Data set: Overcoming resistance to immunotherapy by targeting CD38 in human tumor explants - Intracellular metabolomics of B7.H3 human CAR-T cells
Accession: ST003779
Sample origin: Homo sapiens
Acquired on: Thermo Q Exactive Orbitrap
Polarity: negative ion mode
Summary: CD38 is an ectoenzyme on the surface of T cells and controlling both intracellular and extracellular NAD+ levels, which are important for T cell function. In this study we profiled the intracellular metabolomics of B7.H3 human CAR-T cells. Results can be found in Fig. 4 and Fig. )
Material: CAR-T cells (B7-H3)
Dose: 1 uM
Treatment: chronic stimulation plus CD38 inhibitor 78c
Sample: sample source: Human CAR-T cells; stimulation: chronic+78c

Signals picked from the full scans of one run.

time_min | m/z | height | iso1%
11.90 | 345.057 | 1.5e6 | 16
11.90 | 204.015 | 2.2e5 | -
11.92 | 321.007 | 4.1e5 | -
11.92 | 443.907 | 2.7e5 | -
11.94 | 304.995 | 1.3e6 | 11
11.94 | 301.067 | 4.1e5 | -
11.94 | 639.135 | 3.1e5 | 25
11.94 | 199.954 | 2.8e5 | -
11.94 | 432.985 | 1.6e5 | -
11.96 | 305.062 | 1.4e6 | 12
11.96 | 306.015 | 1.0e6 | -
11.96 | 212.969 | 7.3e5 | -
11.96 | 313.949 | 5.8e5 | -
11.96 | 614.150 | 3.9e5 | 28
11.96 | 120.977 | 3.5e5 | -
11.96 | 272.943 | 3.4e5 | -
11.96 | 611.146 | 3.3e5 | 30
11.96 | 303.999 | 3.1e5 | -
11.96 | 400.983 | 2.3e5 | -
11.96 | 261.005 | 2.0e5 | -
11.96 | 361.022 | 1.9e5 | -
11.96 | 98.025 | 1.8e5 | -
11.96 | 158.009 | 1.7e5 | -
11.98 | 192.961 | 1.5e6 | -
11.98 | 264.946 | 1.2e6 | -
11.98 | 138.987 | 1.2e6 | -
11.98 | 314.945 | 1.0e6 | -
11.98 | 308.072 | 9.1e5 | 28
11.98 | 221.938 | 9.0e5 | -
11.98 | 226.932 | 8.6e5 | -
11.98 | 131.998 | 7.3e5 | -
11.98 | 202.941 | 7.1e5 | -
11.98 | 128.968 | 5.4e5 | -
11.98 | 233.010 | 5.3e5 | -
11.98 | 203.983 | 5.1e5 | -
11.98 | 263.021 | 4.7e5 | -
11.98 | 244.972 | 3.5e5 | -
11.98 | 289.000 | 3.4e5 | -
11.98 | 536.898 | 3.3e5 | -
11.98 | 322.949 | 3.2e5 | -
11.98 | 149.954 | 3.2e5 | -
11.98 | 200.952 | 2.9e5 | -
11.98 | 454.871 | 2.9e5 | -
11.98 | 420.901 | 2.3e5 | -
11.98 | 306.570 | 2.3e5 | -
11.98 | 263.950 | 2.3e5 | -
11.98 | 235.972 | 2.3e5 | -
11.98 | 277.000 | 2.1e5 | -
11.98 | 504.928 | 2.0e5 | -
11.98 | 328.916 | 1.9e5 | -
11.98 | 186.965 | 1.7e5 | -
12.00 | 281.960 | 1.2e6 | -
12.00 | 300.913 | 1.1e6 | -
12.00 | 96.977 | 7.3e5 | -
12.00 | 191.965 | 3.6e5 | -
12.00 | 236.968 | 3.3e5 | -
12.00 | 308.953 | 2.2e5 | -
12.00 | 332.956 | 2.1e5 | -
12.00 | 178.983 | 2.0e5 | -
12.00 | 424.906 | 1.6e5 | -
12.00 | 418.902 | 1.6e5 | -
12.02 | 482.960 | 1.3e6 | 12
12.02 | 392.923 | 9.0e5 | 22
12.02 | 114.984 | 5.8e5 | -
12.02 | 402.924 | 4.0e5 | -
12.02 | 400.927 | 2.5e5 | -
12.02 | 126.944 | 2.5e5 | -
12.02 | 216.939 | 2.4e5 | -
12.02 | 333.026 | 2.3e5 | -
12.02 | 144.945 | 1.8e5 | -
12.02 | 594.925 | 1.8e5 | -
12.02 | 238.950 | 1.7e5 | -
12.04 | 312.942 | 1.4e6 | -
12.04 | 424.919 | 8.0e5 | 11
12.04 | 88.991 | 5.9e5 | -
12.04 | 88.992 | 3.3e5 | -
12.04 | 137.991 | 3.1e5 | -
12.04 | 89.010 | 2.8e5 | -
12.04 | 410.933 | 2.2e5 | -
12.06 | 271.938 | 1.2e6 | -
12.06 | 272.935 | 7.2e5 | -
12.06 | 440.894 | 2.0e5 | -
12.08 | 197.957 | 6.1e5 | -
12.08 | 470.900 | 5.9e5 | 32
12.08 | 391.032 | 5.2e5 | 10
12.08 | 391.926 | 4.6e5 | -
12.08 | 648.875 | 3.9e5 | -
12.08 | 442.017 | 3.3e5 | -
12.08 | 120.977 | 3.0e5 | -
12.08 | 664.849 | 1.9e5 | -
12.10 | 444.904 | 1.2e6 | 29
12.10 | 347.920 | 9.7e5 | -
12.10 | 426.893 | 5.6e5 | 21
12.10 | 384.937 | 2.6e5 | 24
12.10 | 548.876 | 2.0e5 | -
12.10 | 334.924 | 1.8e5 | -
12.12 | 244.929 | 2.1e5 | -
12.12 | 522.881 | 1.7e5 | -
12.14 | 96.960 | 1.0e6 | -
12.14 | 150.962 | 3.2e5 | -
12.14 | 469.904 | 2.9e5 | -
12.14 | 370.898 | 2.2e5 | -
12.16 | 262.953 | 5.0e5 | -
12.16 | 216.934 | 1.8e5 | -
12.18 | 204.999 | 6.7e5 | -
12.18 | 208.937 | 3.2e5 | -
12.20 | 133.014 | 1.2e6 | -
12.20 | 293.051 | 1.0e6 | 10
12.20 | 217.035 | 9.9e5 | 10
12.20 | 275.040 | 4.4e5 | 14
12.20 | 216.909 | 4.2e5 | -
12.20 | 138.970 | 3.0e5 | -
12.20 | 105.019 | 2.3e5 | -
12.20 | 218.944 | 2.2e5 | -
12.20 | 203.056 | 2.0e5 | -
12.20 | 339.055 | 1.9e5 | -
12.22 | 118.942 | 7.0e5 | -
12.22 | 340.930 | 4.3e5 | 21
12.22 | 252.914 | 4.1e5 | -
12.22 | 140.983 | 3.8e5 | -
12.22 | 270.925 | 2.2e5 | -
12.22 | 158.934 | 2.1e5 | -
12.22 | 174.937 | 2.1e5 | -
12.22 | 98.956 | 2.1e5 | -
12.22 | 191.010 | 1.8e5 | -
12.22 | 348.903 | 1.7e5 | -
12.24 | 272.041 | 9.7e5 | 12
12.24 | 122.967 | 6.6e5 | -
12.24 | 80.012 | 3.9e5 | -
12.24 | 166.957 | 2.6e5 | -
12.24 | 140.978 | 2.6e5 | -
12.24 | 184.968 | 2.3e5 | -
12.26 | 116.983 | 8.9e5 | -
12.26 | 242.961 | 3.0e5 | -
12.26 | 231.014 | 2.7e5 | -
12.28 | 293.996 | 1.2e6 | -
12.28 | 450.947 | 8.0e5 | 24
12.28 | 99.009 | 5.2e5 | -
12.28 | 85.029 | 3.5e5 | -
12.28 | 449.951 | 2.1e5 | -
12.30 | 233.030 | 5.7e5 | 12
12.30 | 338.988 | 3.6e5 | -
12.30 | 115.003 | 3.2e5 | -
12.32 | 481.977 | 4.4e5 | -
12.34 | 87.009 | 8.6e5 | -
12.36 | 127.003 | 7.7e5 | -
12.38 | 258.920 | 1.0e6 | -
12.38 | 170.993 | 8.7e5 | 9
12.38 | 216.981 | 3.2e5 | -
12.40 | 387.057 | 7.3e5 | 16
12.41 | 207.014 | 1.1e6 | 7
12.41 | 177.004 | 9.8e5 | -
12.41 | 96.977 | 6.3e5 | -
12.41 | 215.019 | 2.8e5 | -
12.41 | 429.067 | 2.1e5 | -
12.41 | 205.035 | 1.8e5 | -
12.43 | 310.988 | 1.2e6 | 6
12.43 | 163.025 | 1.1e6 | 6
12.43 | 388.965 | 8.7e5 | 15
12.43 | 358.955 | 5.1e5 | 10
12.43 | 361.052 | 3.0e5 | -
12.43 | 309.992 | 2.6e5 | -
12.43 | 387.969 | 2.3e5 | -
12.43 | 466.943 | 1.7e5 | -
12.45 | 280.977 | 4.5e5 | -
12.45 | 391.051 | 2.2e5 | -
12.45 | 343.030 | 1.8e5 | -
12.45 | 103.999 | 1.7e5 | -
12.47 | 360.068 | 3.4e5 | -
12.47 | 318.046 | 1.9e5 | -
12.49 | 95.980 | 9.4e5 | -
12.49 | 365.036 | 7.7e5 | 14
12.49 | 277.056 | 6.9e5 | 12
12.49 | 337.041 | 4.3e5 | 13
12.49 | 181.014 | 3.2e5 | -
12.49 | 245.030 | 2.2e5 | -
12.49 | 277.020 | 2.1e5 | -
12.49 | 289.067 | 1.8e5 | -
12.49 | 227.019 | 1.7e5 | -
12.49 | 449.057 | 1.6e5 | -
12.51 | 381.048 | 3.1e5 | 22
12.51 | 453.088 | 3.1e5 | 23
12.51 | 307.030 | 2.4e5 | -
12.51 | 229.035 | 2.1e5 | -
12.53 | 335.062 | 4.3e5 | 13
12.53 | 169.014 | 2.7e5 | -
12.53 | 199.024 | 2.0e5 | -
12.53 | 201.040 | 2.0e5 | -
12.53 | 247.045 | 1.8e5 | -
12.55 | 145.014 | 4.4e5 | -
12.55 | 259.920 | 1.7e5 | -
12.55 | 131.082 | 1.7e5 | -
12.57 | 382.062 | 3.4e5 | -
12.57 | 94.993 | 2.0e5 | -
12.59 | 206.030 | 2.1e5 | -
12.61 | 161.009 | 2.7e5 | -
12.63 | 292.891 | 3.3e5 | -
12.65 | 142.998 | 3.2e5 | -
12.65 | 124.988 | 2.3e5 | -
12.65 | 363.037 | 2.3e5 | -
12.65 | 197.009 | 1.9e5 | -
12.65 | 468.958 | 1.8e5 | 26
12.67 | 331.030 | 6.9e5 | 14
12.67 | 208.934 | 3.7e5 | -
12.67 | 247.009 | 3.3e5 | -
12.67 | 135.945 | 2.8e5 | -
12.67 | 349.041 | 2.8e5 | -
12.67 | 263.040 | 2.3e5 | -
12.69 | 358.041 | 4.8e5 | 17
12.69 | 291.035 | 3.4e5 | 14
12.69 | 310.902 | 3.3e5 | -
12.71 | 272.883 | 8.0e5 | -
12.71 | 194.939 | 2.9e5 | -
12.71 | 195.905 | 2.6e5 | -
12.71 | 170.997 | 2.4e5 | -
12.71 | 273.882 | 1.6e5 | -
12.73 | 303.035 | 2.6e5 | -
12.75 | 318.023 | 2.3e5 | -
12.75 | 301.020 | 2.0e5 | -
12.77 | 115.999 | 2.3e5 | -
12.77 | 354.960 | 1.7e5 | -
12.81 | 273.025 | 2.9e5 | -
12.81 | 361.041 | 1.9e5 | -
12.81 | 335.025 | 1.8e5 | -
12.81 | 185.009 | 1.8e5 | -
12.83 | 259.045 | 1.0e6 | 11
12.83 | 281.052 | 6.6e5 | -
12.83 | 154.965 | 3.0e5 | -
12.83 | 289.020 | 2.1e5 | -
12.83 | 201.004 | 2.1e5 | -
12.85 | 359.025 | 9.1e5 | 13
12.91 | 357.010 | 5.1e5 | 18
12.91 | 182.993 | 2.0e5 | -
12.93 | 307.064 | 4.8e5 | -
12.93 | 189.040 | 1.6e5 | -
12.97 | 238.967 | 3.7e5 | -
12.97 | 134.993 | 1.9e5 | -
12.97 | 446.902 | 1.8e5 | 30
12.99 | 117.986 | 7.6e5 | -
12.99 | 521.983 | 4.1e5 | 13
12.99 | 368.925 | 1.9e5 | -
13.01 | 116.978 | 1.8e5 | -
13.03 | 94.993 | 2.0e5 | -
13.03 | 543.950 | 1.6e5 | 28
13.05 | 298.020 | 2.5e5 | 17
13.05 | 138.965 | 2.4e5 | -
13.13 | 118.987 | 2.9e5 | -
13.15 | 178.957 | 1.7e5 | -
13.17 | 381.031 | 5.1e5 | 15
13.17 | 116.979 | 1.8e5 | -
13.19 | 315.035 | 2.0e5 | 16
13.25 | 94.993 | 1.9e5 | -
13.29 | 361.041 | 4.0e5 | 15
13.31 | 240.053 | 5.1e5 | -
13.31 | 149.027 | 2.2e5 | -
13.39 | 231.014 | 1.3e6 | 9
13.39 | 159.030 | 8.6e5 | 6
13.39 | 187.996 | 2.2e5 | -
13.41 | 142.998 | 9.2e5 | -
13.41 | 321.046 | 4.9e5 | 13
13.41 | 380.905 | 2.0e5 | -
13.41 | 240.870 | 1.8e5 | -
13.47 | 204.999 | 7.6e5 | -
13.49 | 99.009 | 3.9e5 | -
13.51 | 161.009 | 8.9e5 | 6
13.54 | 124.988 | 8.4e5 | 7
13.54 | 173.009 | 5.1e5 | 7
13.54 | 303.035 | 2.2e5 | -
13.56 | 145.098 | 3.9e5 | -
13.58 | 327.077 | 3.7e5 | 11
13.58 | 349.041 | 1.8e5 | -
13.60 | 185.009 | 2.9e5 | -
13.62 | 153.112 | 1.3e6 | -
13.62 | 277.020 | 3.9e5 | -
13.64 | 313.004 | 5.4e5 | -
13.64 | 288.949 | 4.4e5 | -
13.66 | 217.035 | 6.6e5 | 10
13.66 | 233.030 | 4.8e5 | -
13.68 | 103.003 | 2.2e5 | -
13.68 | 279.035 | 1.9e5 | -
13.70 | 302.051 | 5.0e5 | 14
13.70 | 117.019 | 3.0e5 | -
13.72 | 320.062 | 1.3e6 | 13
13.74 | 292.977 | 8.7e5 | 6
13.74 | 145.014 | 8.4e5 | 7
13.74 | 115.003 | 5.7e5 | 5
13.74 | 220.936 | 2.8e5 | -
13.74 | 291.981 | 2.7e5 | -
13.74 | 366.927 | 1.8e5 | -
13.76 | 370.955 | 7.8e5 | 16
13.76 | 448.932 | 1.8e5 | 27
13.78 | 369.959 | 2.1e5 | -
13.94 | 198.988 | 2.7e5 | -
13.94 | 335.025 | 1.9e5 | -
13.98 | 192.069 | 2.5e5 | -
13.98 | 299.004 | 2.2e5 | -
14.00 | 275.040 | 1.9e5 | -
14.08 | 131.082 | 1.0e6 | 5
14.08 | 95.980 | 8.5e5 | -
14.08 | 195.086 | 6.3e5 | 7
14.08 | 174.954 | 5.1e5 | -
14.08 | 390.981 | 3.5e5 | -
14.08 | 235.078 | 2.9e5 | -
14.08 | 236.105 | 1.9e5 | -
14.08 | 369.198 | 1.8e5 | -
14.08 | 301.050 | 1.7e5 | -
14.10 | 231.014 | 1.1e6 | 11
14.10 | 237.124 | 7.0e5 | -
14.10 | 205.094 | 5.3e5 | -
14.10 | 289.020 | 5.3e5 | 10
14.10 | 333.046 | 5.1e5 | -
14.10 | 467.141 | 2.9e5 | -
14.10 | 379.206 | 2.3e5 | -
14.10 | 245.087 | 2.0e5 | -
14.10 | 163.025 | 2.0e5 | -
14.10 | 302.928 | 1.8e5 | 18
14.11 | 173.957 | 7.9e5 | 14
14.11 | 138.093 | 6.7e5 | -
14.11 | 182.109 | 2.5e5 | -
14.11 | 155.947 | 2.3e5 | 19
14.11 | 178.059 | 2.1e5 | -
14.13 | 233.924 | 2.5e5 | -
14.15 | 234.921 | 1.8e5 | -
14.21 | 405.031 | 1.8e5 | -
14.35 | 259.009 | 5.6e5 | 10
14.35 | 187.024 | 1.7e5 | -
14.37 | 273.025 | 2.8e5 | -
14.39 | 94.993 | 3.1e5 | -
14.51 | 379.052 | 2.7e5 | -
14.55 | 387.020 | 3.2e5 | 17
14.61 | 94.993 | 3.1e5 | -
14.63 | 196.976 | 2.1e5 | -
14.67 | 358.880 | 2.9e5 | -
14.69 | 270.888 | 3.5e5 | -
14.75 | 273.882 | 1.5e6 | 6
14.75 | 192.911 | 8.8e5 | -
14.75 | 196.903 | 6.8e5 | -
14.75 | 117.928 | 2.2e5 | -
14.77 | 274.880 | 6.5e5 | -
14.77 | 428.837 | 3.9e5 | 32
14.77 | 271.009 | 2.1e5 | -
14.82 | 299.004 | 6.5e5 | 14
14.84 | 149.009 | 6.8e5 | -
14.84 | 320.895 | 3.9e5 | -
14.86 | 280.902 | 2.3e5 | -
14.90 | 227.019 | 1.8e5 | -
14.94 | 118.998 | 1.8e5 | -
15.00 | 112.937 | 3.9e5 | -
15.10 | 94.993 | 3.7e5 | -
15.14 | 299.062 | 2.3e5 | -
15.14 | 331.030 | 2.2e5 | -
15.14 | 257.030 | 1.9e5 | -
15.26 | 257.924 | 2.6e5 | -
15.28 | 276.931 | 5.2e5 | -
15.30 | 94.993 | 3.9e5 | -
15.36 | 396.865 | 3.3e5 | 34
15.38 | 158.925 | 1.8e5 | -
15.42 | 406.902 | 1.4e6 | 22
15.42 | 135.945 | 8.7e5 | -
15.42 | 137.940 | 3.5e5 | -
15.42 | 282.855 | 1.7e5 | -
15.44 | 335.902 | 2.3e5 | -
15.46 | 238.891 | 1.4e6 | -
15.46 | 336.898 | 8.8e5 | -
15.46 | 260.873 | 3.7e5 | -
15.56 | 474.842 | 4.0e5 | -
15.58 | 414.875 | 3.0e5 | -
15.58 | 370.869 | 2.6e5 | -
15.58 | 337.898 | 2.1e5 | -
15.60 | 485.879 | 1.7e5 | -
15.62 | 310.902 | 5.7e5 | -
15.62 | 562.857 | 2.5e5 | -
15.64 | 94.993 | 4.2e5 | -
15.74 | 484.879 | 6.4e5 | -
15.80 | 94.993 | 4.2e5 | -
15.82 | 170.997 | 3.5e5 | -
15.84 | 292.891 | 5.8e5 | -
15.92 | 408.898 | 2.0e5 | -
15.98 | 95.980 | 7.6e5 | -
16.04 | 94.993 | 4.5e5 | -
16.12 | 411.089 | 3.0e5 | -
16.24 | 94.993 | 4.9e5 | -
16.24 | 314.886 | 2.9e5 | -
16.34 | 328.925 | 6.0e5 | -
16.40 | 94.993 | 4.4e5 | -
16.46 | 95.980 | 1.1e6 | -
16.46 | 208.934 | 1.1e6 | -
16.46 | 210.931 | 4.3e5 | -
16.46 | 286.911 | 3.2e5 | -
16.58 | 94.993 | 4.5e5 | -
16.76 | 94.993 | 5.3e5 | -
16.78 | 95.980 | 7.6e5 | -
16.80 | 172.970 | 3.9e5 | -
16.82 | 250.947 | 4.6e5 | -
16.90 | 94.993 | 5.2e5 | -
17.14 | 239.140 | 1.7e5 | 17
17.20 | 100.985 | 1.3e6 | -
17.26 | 116.959 | 1.9e5 | -
17.30 | 154.959 | 2.4e5 | -
17.32 | 204.913 | 2.6e5 | -
